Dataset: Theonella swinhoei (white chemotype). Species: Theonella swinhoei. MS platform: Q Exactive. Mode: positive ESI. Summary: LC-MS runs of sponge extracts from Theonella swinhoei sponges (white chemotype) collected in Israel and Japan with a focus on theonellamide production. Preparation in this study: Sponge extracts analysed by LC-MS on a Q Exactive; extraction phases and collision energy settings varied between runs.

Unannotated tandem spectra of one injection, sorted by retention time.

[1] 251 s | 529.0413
311.0348 (65), 293.0238 (15), 285.0557 (16), 268.0466 (20), 267.0452 (100), 215.0867 (29), 199.0558 (13), 197.0763 (16), 195.0241 (18), 141.9977 (16)

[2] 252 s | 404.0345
212.0075 (23), 191.0022 (24), 189.0049 (100), 179.9995 (51), 176.0152 (14), 166.0021 (13), 156.9968 (12), 153.0125 (12), 144.0072 (16), 129.0183 (18)

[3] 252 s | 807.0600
404.9970 (22), 317.0187 (12), 267.0019 (78), 248.9915 (100), 223.0122 (71), 205.0018 (76), 186.9921 (25), 161.0119 (55), 143.0015 (17), 134.9964 (17)

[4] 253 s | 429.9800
338.9822 (53), 320.9718 (64), 266.9979 (73), 251.0030 (63), 248.9873 (45), 241.0183 (100), 225.0238 (89), 223.0078 (87), 182.9767 (95), 156.9974 (63)

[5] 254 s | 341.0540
303.0196 (9), 287.0083 (3), 286.0094 (11), 285.0092 (44), 269.9779 (3), 268.9778 (12), 114.0736 (4), 92.0566 (4), 91.0579 (100), 73.0475 (13)

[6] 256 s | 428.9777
320.9720 (34), 266.9977 (57), 251.0029 (43), 248.9868 (51), 241.0182 (74), 225.0235 (54), 223.0077 (100), 182.9767 (97), 156.9974 (78), 116.9665 (33)

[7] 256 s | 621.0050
364.9612 (56), 338.9820 (61), 320.9712 (59), 266.9972 (50), 251.0026 (62), 241.0184 (75), 225.0234 (100), 223.0080 (58), 182.9766 (78), 156.9977 (49)

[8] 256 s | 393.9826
191.9710 (8), 173.0245 (7), 160.0603 (9), 157.0129 (7), 151.0286 (7), 150.0266 (62), 149.0233 (100), 129.0182 (22), 71.0863 (15), 57.0707 (14)

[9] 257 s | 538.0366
302.0187 (66), 261.0178 (13), 243.0058 (17), 229.9984 (20), 186.0449 (12), 174.0082 (21), 172.0292 (11), 132.9455 (16), 112.0997 (100), 70.0659 (11)

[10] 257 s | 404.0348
212.0075 (23), 191.0022 (20), 189.0048 (100), 179.9995 (48), 176.0152 (11), 166.0022 (11), 156.9968 (12), 153.0125 (13), 144.0072 (14), 129.0183 (21)

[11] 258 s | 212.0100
175.0235 (26), 158.0161 (6), 157.0131 (42), 156.9973 (10), 147.0286 (37), 144.0071 (6), 143.0102 (9), 139.0025 (29), 130.0217 (13), 129.0183 (100)

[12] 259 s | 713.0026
346.9568 (29), 328.9465 (23), 267.0019 (88), 248.9912 (100), 223.0120 (49), 205.0016 (74), 186.9914 (20), 161.0120 (54), 143.0009 (18), 134.9962 (14)

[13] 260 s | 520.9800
299.0600 (40), 285.0077 (42), 267.0014 (83), 248.9916 (100), 239.0023 (69), 223.0117 (95), 215.0163 (61), 205.0019 (91), 167.0550 (35), 161.0118 (98)

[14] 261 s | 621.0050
338.9821 (51), 320.9714 (51), 294.9927 (43), 266.9979 (47), 251.0029 (56), 241.0183 (91), 225.0234 (100), 223.0077 (56), 182.9766 (71), 156.9974 (44)

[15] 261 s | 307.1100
191.0023 (18), 189.0048 (100), 179.9994 (71), 167.9994 (16), 166.0022 (37), 156.9967 (52), 153.0125 (24), 144.0071 (43), 143.0100 (25), 129.0183 (31)

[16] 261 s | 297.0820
283.0298 (43), 226.0431 (20), 225.0426 (54), 210.9715 (26), 182.9766 (100), 162.0649 (20), 156.9973 (47), 132.0654 (22), 116.9664 (79), 91.0578 (50)

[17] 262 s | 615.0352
267.0017 (57), 248.9913 (67), 223.0121 (80), 205.0018 (94), 186.9910 (32), 179.0227 (17), 177.0066 (14), 161.0119 (100), 143.0013 (29), 134.9964 (25)

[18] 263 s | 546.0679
355.0244 (28), 312.0352 (16), 311.0342 (100), 293.0245 (24), 268.0466 (18), 267.0451 (99), 175.0236 (27), 157.0132 (24), 147.0287 (61), 129.0185 (28)

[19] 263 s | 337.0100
311.0344 (18), 267.0450 (100), 215.0869 (68), 197.0760 (36), 195.0238 (39), 191.9716 (19), 164.9849 (27), 161.9605 (25), 141.9975 (43), 116.9665 (31)

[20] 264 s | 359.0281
359.0278 (20), 344.9781 (4), 343.9958 (6), 342.9961 (10), 324.9859 (4), 285.0083 (7), 114.0735 (3), 93.0547 (5), 91.0578 (100), 73.0474 (13)

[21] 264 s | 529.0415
311.0351 (60), 285.0557 (16), 268.0476 (16), 267.0453 (100), 236.9976 (14), 215.0866 (34), 215.0166 (15), 197.0764 (18), 195.0241 (17), 141.9978 (18)

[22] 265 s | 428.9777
266.9971 (55), 251.0034 (39), 248.9870 (50), 241.0182 (81), 225.0236 (47), 223.0078 (94), 182.9767 (100), 156.9973 (84), 132.9872 (42), 116.9664 (45)

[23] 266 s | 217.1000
215.0160 (100), 194.9433 (5), 190.9528 (2), 189.0867 (4), 173.0802 (2), 169.0105 (4), 137.0708 (3), 130.0322 (5), 129.0182 (2), 102.0553 (5)

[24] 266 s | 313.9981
272.9716 (45), 226.0434 (23), 225.0426 (100), 210.9714 (27), 200.9872 (12), 182.9767 (74), 182.0422 (16), 156.9974 (40), 116.9664 (42), 91.0582 (57)

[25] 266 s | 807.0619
404.9956 (17), 267.0019 (100), 249.9950 (8), 248.9914 (79), 223.0122 (72), 205.0018 (81), 186.9912 (29), 161.0121 (60), 143.0014 (18), 134.9963 (16)

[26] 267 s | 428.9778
266.9975 (55), 251.0030 (46), 248.9871 (49), 241.0183 (71), 225.0235 (58), 223.0077 (100), 182.9767 (98), 156.9974 (79), 132.9874 (47), 116.9664 (36)

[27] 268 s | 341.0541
303.0195 (8), 287.0071 (4), 286.0098 (12), 285.0092 (47), 269.9775 (3), 268.9778 (13), 114.0737 (3), 92.0565 (4), 91.0579 (100), 73.0475 (17)

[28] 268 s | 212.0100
175.0236 (23), 166.0020 (7), 158.0165 (8), 157.0130 (44), 156.9972 (11), 147.0287 (36), 143.0101 (11), 139.0025 (30), 130.0217 (11), 129.0183 (100)

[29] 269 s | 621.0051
364.9616 (45), 338.9826 (59), 320.9714 (53), 294.9923 (41), 266.9973 (44), 251.0027 (66), 241.0183 (76), 225.0235 (100), 223.0078 (64), 182.9767 (56)

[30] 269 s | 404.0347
212.0076 (24), 191.0022 (22), 189.0049 (100), 179.9995 (45), 176.0152 (13), 166.0021 (14), 157.0130 (12), 153.0125 (13), 144.0072 (13), 129.0183 (22)

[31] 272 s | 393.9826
161.9608 (4), 160.0604 (7), 151.0286 (8), 150.0267 (58), 149.0233 (100), 129.0184 (11), 125.9610 (4), 71.0863 (16), 69.0454 (4), 57.0707 (11)

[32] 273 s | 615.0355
267.0020 (54), 248.9916 (64), 223.0124 (85), 205.0019 (94), 186.9912 (34), 179.0224 (16), 177.0070 (15), 161.0121 (100), 143.0015 (34), 134.9966 (25)

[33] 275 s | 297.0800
283.0297 (22), 272.9715 (35), 226.0429 (15), 225.0427 (46), 210.9714 (30), 183.9775 (14), 182.9766 (100), 156.9973 (44), 116.9664 (50), 91.0579 (34)

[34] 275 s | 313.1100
272.9716 (57), 239.0946 (25), 226.0428 (19), 225.0426 (100), 210.9716 (21), 200.9872 (14), 182.9766 (60), 156.9973 (28), 116.9664 (36), 91.0582 (51)

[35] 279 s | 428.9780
266.9975 (49), 248.9871 (41), 241.0182 (64), 236.9982 (57), 225.0235 (44), 223.0080 (63), 182.9768 (82), 156.9976 (61), 136.0618 (55), 132.9874 (100)

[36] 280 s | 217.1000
215.0161 (100), 212.9542 (7), 194.9434 (52), 190.9530 (15), 189.0869 (9), 173.0808 (7), 172.9425 (9), 155.0702 (6), 130.0323 (13), 102.0554 (9)

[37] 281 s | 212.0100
175.0236 (23), 158.0164 (7), 157.0130 (47), 156.9975 (7), 148.0321 (6), 147.0287 (37), 139.0025 (20), 130.0218 (12), 129.0183 (100), 88.0762 (8)

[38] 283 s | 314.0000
272.9714 (38), 257.0739 (31), 226.0427 (26), 225.0425 (100), 210.9713 (13), 182.9765 (41), 182.0422 (48), 156.9974 (18), 116.9664 (18), 91.0581 (58)

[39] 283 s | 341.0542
303.0194 (8), 287.0067 (7), 286.0091 (9), 285.0090 (35), 268.9774 (11), 114.0735 (3), 93.0546 (3), 92.0564 (4), 91.0578 (100), 73.0474 (12)

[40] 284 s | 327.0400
289.0042 (3), 285.0091 (6), 270.9953 (3), 268.9778 (9), 239.0024 (5), 174.9921 (8), 116.9950 (4), 98.9845 (100), 91.0579 (24), 73.0474 (4)

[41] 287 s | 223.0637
223.0633 (9), 177.9561 (16), 170.9763 (8), 161.0443 (10), 155.9744 (21), 149.0231 (30), 143.0338 (100), 129.0182 (8), 91.0580 (16), 89.0602 (9)

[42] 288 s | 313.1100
272.9714 (32), 257.0738 (15), 239.0945 (30), 226.0431 (21), 225.0426 (100), 182.9766 (30), 182.0422 (21), 156.9973 (14), 116.9664 (16), 91.0581 (53)

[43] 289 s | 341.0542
303.0198 (6), 287.0067 (9), 286.0092 (13), 285.0090 (27), 269.9768 (4), 268.9772 (9), 93.0547 (5), 92.0564 (5), 91.0578 (100), 73.0474 (13)

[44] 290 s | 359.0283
359.0281 (23), 344.9720 (3), 343.9972 (6), 342.9962 (11), 285.0088 (8), 98.9848 (3), 93.0548 (4), 92.0566 (5), 91.0579 (100), 73.0475 (14)

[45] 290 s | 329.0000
285.0091 (4), 268.9780 (3), 239.0025 (6), 176.9888 (3), 174.9919 (6), 116.9950 (4), 98.9846 (100), 91.0579 (13), 73.0475 (2)

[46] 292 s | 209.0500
193.0343 (2), 175.0235 (21), 157.0130 (56), 155.9769 (4), 147.0287 (50), 144.9610 (2), 143.0338 (3), 139.0025 (14), 129.0183 (100), 116.9664 (3)

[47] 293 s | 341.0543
304.0195 (3), 303.0196 (10), 286.0094 (12), 285.0092 (45), 269.9777 (3), 268.9781 (13), 114.0736 (3), 93.0371 (3), 91.0579 (100), 73.0475 (14)

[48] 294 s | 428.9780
266.9973 (27), 241.0190 (41), 236.9980 (72), 225.0233 (26), 223.0079 (52), 182.9771 (38), 156.9975 (41), 136.0618 (100), 132.9872 (99), 98.9846 (26)

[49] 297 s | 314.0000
299.0610 (12), 272.9717 (29), 257.0742 (27), 227.0213 (12), 226.0430 (26), 225.0427 (100), 182.9766 (29), 182.0422 (44), 156.9975 (12), 91.0581 (54)

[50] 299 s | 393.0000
167.0338 (6), 150.0266 (14), 149.0233 (100), 71.0863 (15), 57.0707 (10)

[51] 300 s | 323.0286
299.0596 (8), 205.0015 (4), 191.0219 (4), 167.0228 (44), 161.0117 (11), 154.9686 (9), 149.0122 (100), 143.0016 (4), 136.0616 (10), 131.0015 (17)

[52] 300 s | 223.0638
223.0633 (9), 177.9562 (18), 170.9763 (9), 161.0442 (9), 155.9745 (22), 149.0232 (25), 143.0338 (100), 129.0184 (9), 91.0581 (9), 89.0603 (9)

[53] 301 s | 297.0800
283.0298 (57), 281.0500 (19), 227.0405 (19), 226.0434 (29), 225.0427 (100), 210.9711 (20), 182.9765 (66), 156.9974 (29), 116.9663 (33), 91.0579 (74)

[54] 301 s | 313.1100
272.9716 (20), 240.0952 (10), 239.0947 (24), 226.0431 (20), 225.0426 (100), 182.9768 (20), 182.0423 (15), 156.9975 (10), 116.9663 (12), 91.0582 (55)

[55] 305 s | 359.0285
359.0277 (23), 343.9980 (5), 342.9965 (12), 285.0093 (7), 114.0736 (4), 98.9846 (4), 93.0548 (5), 92.0566 (5), 91.0579 (100), 73.0475 (12)

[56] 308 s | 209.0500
183.9716 (4), 175.0236 (18), 157.0131 (60), 155.9769 (9), 147.0287 (55), 144.9610 (7), 143.0339 (6), 139.0025 (12), 129.0183 (100), 116.9664 (7)

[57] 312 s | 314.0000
299.0610 (12), 272.9715 (17), 240.0960 (8), 227.0407 (14), 226.0431 (24), 225.0427 (100), 182.9769 (18), 182.0422 (16), 156.9970 (10), 91.0581 (59)

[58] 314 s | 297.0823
284.0300 (24), 283.0298 (93), 281.0503 (19), 227.0407 (19), 226.0432 (30), 225.0426 (100), 182.9766 (53), 156.9974 (22), 116.9663 (45), 91.0579 (94)

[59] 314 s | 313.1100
272.9719 (13), 240.0954 (10), 239.0946 (21), 227.0218 (10), 226.0430 (22), 225.0427 (100), 182.9767 (16), 156.9974 (9), 91.0582 (51), 73.0475 (10)

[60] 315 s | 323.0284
299.0596 (5), 177.0072 (4), 172.0279 (4), 167.0227 (43), 161.0117 (14), 154.9689 (8), 149.0123 (100), 143.0012 (4), 136.0618 (14), 131.0019 (16)

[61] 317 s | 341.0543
303.0194 (10), 286.0091 (11), 285.0091 (46), 269.9778 (3), 268.9776 (12), 114.0735 (3), 93.0372 (3), 92.0564 (3), 91.0578 (100), 73.0474 (14)

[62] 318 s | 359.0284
359.0280 (21), 343.9955 (4), 342.9963 (12), 324.9866 (4), 285.0089 (7), 114.0740 (4), 93.0547 (4), 92.0573 (5), 91.0579 (100), 73.0475 (12)

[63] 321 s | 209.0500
183.9719 (6), 175.0235 (18), 157.0130 (61), 155.9770 (14), 147.0287 (54), 144.9610 (10), 143.0338 (9), 139.0025 (13), 129.0184 (100), 116.9664 (11)

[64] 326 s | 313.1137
272.9716 (9), 240.0955 (9), 239.0944 (23), 227.0215 (10), 226.0430 (21), 225.0427 (100), 182.9765 (14), 116.9665 (11), 91.0582 (60), 73.0475 (10)

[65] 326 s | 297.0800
284.0301 (15), 283.0297 (49), 281.0500 (24), 227.0407 (16), 226.0434 (27), 225.0427 (100), 182.9766 (38), 156.9973 (15), 116.9664 (18), 91.0579 (76)

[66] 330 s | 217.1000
215.0161 (18), 212.9541 (14), 195.9433 (10), 194.9435 (100), 193.9474 (10), 192.9477 (10), 190.9531 (12), 173.0807 (6), 172.9421 (6), 130.0323 (14)

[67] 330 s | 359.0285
359.0280 (24), 344.9711 (4), 343.9978 (4), 342.9973 (10), 285.0092 (8), 114.0738 (4), 93.0548 (5), 92.0564 (6), 91.0579 (100), 73.0475 (14)

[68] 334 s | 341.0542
303.0197 (6), 287.0067 (10), 286.0095 (14), 285.0092 (28), 269.9780 (4), 268.9775 (9), 93.0547 (5), 93.0372 (3), 91.0579 (100), 73.0475 (12)

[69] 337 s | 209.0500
175.0236 (16), 167.9771 (9), 157.0131 (61), 155.9770 (23), 147.0287 (57), 144.9611 (16), 143.0339 (12), 139.0025 (15), 129.0183 (100), 116.9665 (17)

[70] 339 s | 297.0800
284.0312 (13), 283.0296 (52), 281.0500 (20), 227.0408 (16), 226.0431 (32), 225.0428 (100), 182.9768 (36), 156.9976 (15), 116.9665 (15), 91.0579 (68)

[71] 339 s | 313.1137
272.9714 (7), 240.0958 (9), 239.0946 (23), 227.0216 (10), 226.0433 (23), 225.0427 (100), 182.9766 (12), 116.9664 (9), 91.0581 (67), 73.0475 (10)

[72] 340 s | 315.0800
315.0795 (75), 299.0612 (20), 272.9718 (18), 227.0407 (25), 227.0209 (9), 226.0427 (35), 225.0428 (100), 182.9769 (16), 182.0429 (9), 91.0582 (58)

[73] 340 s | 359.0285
359.0280 (22), 344.9786 (5), 343.9964 (6), 342.9967 (11), 285.0094 (7), 114.0736 (3), 98.9846 (5), 93.0549 (7), 91.0579 (100), 73.0475 (12)

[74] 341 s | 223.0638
223.0632 (13), 182.9767 (10), 177.9562 (27), 170.9767 (17), 155.9745 (32), 149.0232 (39), 143.0338 (100), 129.0184 (13), 91.0580 (13), 89.0601 (13)

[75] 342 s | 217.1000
215.0164 (13), 212.9540 (13), 195.9434 (10), 194.9434 (100), 193.9473 (9), 192.9480 (8), 190.9531 (10), 176.9323 (5), 172.9423 (5), 130.0322 (11)

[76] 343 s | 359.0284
359.0280 (26), 343.9974 (5), 342.9970 (12), 324.9859 (4), 285.0092 (8), 114.0736 (4), 93.0547 (5), 92.0564 (4), 91.0579 (100), 73.0475 (12)

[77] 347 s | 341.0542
303.0200 (7), 287.0072 (9), 286.0096 (13), 285.0093 (29), 269.9772 (3), 268.9777 (8), 93.0547 (5), 92.0565 (6), 91.0579 (100), 73.0475 (11)

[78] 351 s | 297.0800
284.0305 (17), 283.0296 (57), 281.0497 (25), 227.0407 (20), 226.0432 (32), 225.0425 (100), 182.9767 (29), 116.9665 (12), 91.0579 (78), 73.0474 (13)

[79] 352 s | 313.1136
241.0917 (7), 240.0953 (8), 239.0946 (20), 227.0216 (9), 226.0430 (22), 225.0427 (100), 182.9768 (13), 116.9663 (8), 91.0581 (66), 73.0475 (12)

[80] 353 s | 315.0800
315.0794 (53), 299.0615 (20), 272.9709 (13), 227.0407 (20), 227.0210 (10), 226.0432 (30), 225.0427 (100), 182.9767 (15), 182.0418 (9), 91.0582 (62)

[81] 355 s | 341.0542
304.0205 (3), 303.0199 (10), 286.0096 (11), 285.0092 (44), 268.9779 (13), 114.0737 (3), 93.0372 (3), 92.0565 (3), 91.0579 (100), 73.0475 (13)

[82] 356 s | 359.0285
359.0277 (26), 343.9967 (5), 342.9967 (12), 285.0090 (6), 114.0736 (4), 93.0548 (4), 93.0371 (4), 92.0565 (5), 91.0579 (100), 73.0474 (13)

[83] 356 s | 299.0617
299.0611 (100), 285.0307 (7), 284.0298 (13), 283.0293 (28), 281.0506 (8), 266.9972 (4), 227.0405 (5), 226.0423 (5), 225.0424 (16), 91.0578 (17)

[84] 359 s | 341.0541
303.0195 (6), 287.0068 (9), 286.0092 (14), 285.0092 (28), 269.9775 (4), 268.9774 (9), 93.0546 (5), 92.0563 (5), 91.0579 (100), 73.0474 (12)

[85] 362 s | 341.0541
303.0197 (8), 287.0070 (6), 286.0094 (10), 285.0092 (36), 268.9777 (11), 114.0737 (4), 93.0371 (4), 92.0564 (4), 91.0579 (100), 73.0475 (13)

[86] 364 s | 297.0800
284.0300 (14), 283.0296 (51), 281.0497 (22), 227.0404 (20), 226.0428 (33), 225.0426 (100), 182.9766 (24), 156.9973 (12), 116.9663 (12), 91.0578 (71)

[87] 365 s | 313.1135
272.9713 (7), 241.0928 (6), 240.0952 (9), 239.0944 (22), 227.0215 (9), 226.0433 (22), 225.0426 (100), 182.9763 (9), 91.0581 (63), 73.0474 (10)

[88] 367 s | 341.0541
304.0197 (3), 303.0197 (10), 286.0096 (10), 285.0092 (42), 269.9782 (3), 268.9778 (13), 114.0737 (4), 93.0371 (3), 91.0579 (100), 73.0475 (13)

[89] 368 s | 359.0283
359.0278 (22), 344.9782 (4), 343.9957 (5), 342.9960 (12), 324.9861 (4), 285.0091 (8), 114.0737 (4), 93.0548 (6), 91.0579 (100), 73.0475 (14)

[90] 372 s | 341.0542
303.0191 (7), 287.0068 (9), 286.0093 (12), 285.0093 (28), 269.9781 (4), 268.9777 (9), 93.0548 (5), 92.0564 (6), 91.0579 (100), 73.0475 (13)

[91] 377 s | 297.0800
284.0304 (13), 283.0297 (55), 281.0499 (19), 227.0404 (19), 226.0430 (29), 225.0426 (100), 182.9767 (20), 116.9663 (15), 91.0579 (74), 73.0474 (13)

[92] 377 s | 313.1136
272.9721 (6), 240.0959 (10), 239.0946 (23), 227.0215 (10), 226.0427 (20), 225.0427 (100), 182.9766 (10), 116.9664 (6), 91.0581 (60), 73.0474 (10)

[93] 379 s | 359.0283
359.0275 (25), 344.9799 (5), 343.9967 (5), 342.9968 (11), 285.0081 (7), 98.9844 (4), 93.0547 (6), 92.0616 (4), 91.0578 (100), 73.0474 (14)

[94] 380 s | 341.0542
303.0195 (9), 286.0093 (11), 285.0091 (44), 269.9771 (3), 268.9778 (13), 114.0735 (4), 93.0370 (3), 92.0565 (4), 91.0578 (100), 73.0474 (13)

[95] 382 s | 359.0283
359.0278 (23), 343.9972 (5), 342.9965 (11), 324.9862 (3), 285.0095 (6), 114.0734 (4), 93.0547 (4), 92.0564 (4), 91.0579 (100), 73.0474 (12)

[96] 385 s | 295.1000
283.0301 (20), 227.0217 (9), 226.0430 (16), 225.0427 (100), 182.9766 (16), 160.0603 (40), 132.0656 (43), 116.9666 (9), 91.0579 (59), 73.0475 (9)

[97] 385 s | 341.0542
303.0204 (7), 287.0071 (10), 286.0094 (13), 285.0093 (28), 268.9774 (9), 114.0737 (4), 93.0547 (4), 92.0565 (5), 91.0579 (100), 73.0475 (12)

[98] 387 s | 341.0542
303.0198 (9), 287.0069 (7), 286.0096 (11), 285.0092 (38), 268.9777 (12), 114.0736 (4), 93.0546 (3), 92.0565 (4), 91.0579 (100), 73.0475 (13)

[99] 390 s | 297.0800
284.0298 (16), 283.0297 (51), 281.0499 (22), 227.0406 (21), 226.0432 (33), 225.0425 (100), 182.9764 (22), 116.9662 (13), 91.0578 (73), 73.0475 (12)

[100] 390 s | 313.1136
272.9720 (6), 241.0920 (6), 240.0955 (9), 239.0947 (22), 227.0215 (9), 226.0432 (20), 225.0426 (100), 182.9767 (8), 91.0582 (56), 73.0475 (9)

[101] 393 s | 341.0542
304.0195 (3), 303.0198 (11), 286.0096 (12), 285.0093 (45), 268.9780 (12), 114.0737 (4), 93.0371 (3), 92.0566 (3), 91.0579 (100), 73.0475 (14)

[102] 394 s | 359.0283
359.0277 (24), 343.9973 (5), 342.9965 (12), 324.9864 (4), 285.0085 (7), 114.0737 (5), 93.0548 (5), 92.0564 (5), 91.0578 (100), 73.0474 (13)

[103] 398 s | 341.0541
303.0196 (7), 287.0070 (9), 286.0095 (12), 285.0091 (26), 268.9781 (8), 114.0735 (4), 93.0547 (5), 92.0565 (6), 91.0579 (100), 73.0474 (13)

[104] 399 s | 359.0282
359.0276 (23), 344.9917 (5), 343.9969 (5), 342.9958 (11), 285.0086 (6), 114.0736 (4), 98.9846 (4), 93.0548 (6), 91.0579 (100), 73.0474 (15)

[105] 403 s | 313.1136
299.0614 (6), 240.0948 (9), 239.0944 (19), 227.0215 (10), 226.0430 (20), 225.0426 (100), 182.9765 (10), 116.9663 (6), 91.0581 (57), 73.0475 (12)

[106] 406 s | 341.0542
303.0196 (10), 287.0090 (3), 286.0095 (11), 285.0092 (43), 268.9781 (13), 114.0737 (4), 93.0373 (3), 92.0565 (4), 91.0579 (100), 73.0475 (13)

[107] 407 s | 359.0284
359.0276 (24), 343.9975 (5), 342.9965 (11), 324.9851 (3), 285.0087 (8), 114.0738 (3), 93.0548 (4), 92.0564 (5), 91.0579 (100), 73.0475 (12)

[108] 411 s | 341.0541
304.0194 (3), 303.0198 (6), 287.0067 (10), 286.0096 (12), 285.0092 (27), 268.9774 (9), 93.0547 (5), 92.0565 (6), 91.0579 (100), 73.0474 (12)

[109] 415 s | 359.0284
359.0279 (25), 344.9888 (4), 344.9799 (4), 343.9978 (6), 342.9962 (11), 286.0088 (4), 285.0087 (7), 93.0547 (7), 91.0578 (100), 73.0474 (13)

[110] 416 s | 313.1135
241.0920 (7), 240.0954 (9), 239.0944 (21), 227.0408 (7), 227.0215 (10), 226.0430 (19), 225.0426 (100), 182.9763 (7), 91.0581 (56), 73.0474 (10)

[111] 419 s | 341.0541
303.0195 (10), 287.0081 (3), 286.0093 (12), 285.0091 (45), 270.9950 (3), 268.9778 (13), 114.0736 (3), 92.0564 (4), 91.0578 (100), 73.0474 (13)

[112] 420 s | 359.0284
359.0276 (22), 344.9785 (3), 343.9967 (5), 342.9962 (11), 285.0092 (8), 114.0734 (3), 93.0547 (4), 93.0372 (3), 91.0578 (100), 73.0474 (13)

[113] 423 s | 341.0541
303.0197 (7), 287.0069 (10), 286.0095 (13), 285.0093 (29), 269.9778 (4), 268.9773 (9), 93.0548 (5), 92.0565 (6), 91.0579 (100), 73.0475 (14)

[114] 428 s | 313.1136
272.9709 (5), 241.0917 (6), 240.0953 (12), 239.0945 (24), 227.0217 (10), 226.0429 (17), 225.0426 (100), 182.9767 (8), 91.0581 (67), 73.0475 (10)

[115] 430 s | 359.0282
359.0280 (28), 344.9777 (4), 343.9970 (5), 342.9969 (11), 286.0092 (4), 285.0096 (8), 93.0546 (6), 92.0568 (8), 91.0579 (100), 73.0475 (13)

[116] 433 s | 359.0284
359.0278 (24), 344.9709 (4), 343.9968 (5), 342.9967 (10), 324.9860 (3), 285.0092 (7), 93.0547 (5), 92.0566 (5), 91.0579 (100), 73.0474 (12)

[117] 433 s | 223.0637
177.9563 (9), 170.9764 (7), 161.0444 (8), 155.9744 (13), 149.0232 (7), 144.0372 (8), 143.0338 (100), 129.0183 (10), 119.0340 (10), 89.0602 (6)

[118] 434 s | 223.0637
177.9562 (9), 170.9765 (6), 161.0443 (8), 155.9743 (11), 149.0231 (11), 144.0371 (7), 143.0337 (100), 129.0182 (9), 119.0339 (9), 101.0235 (5)
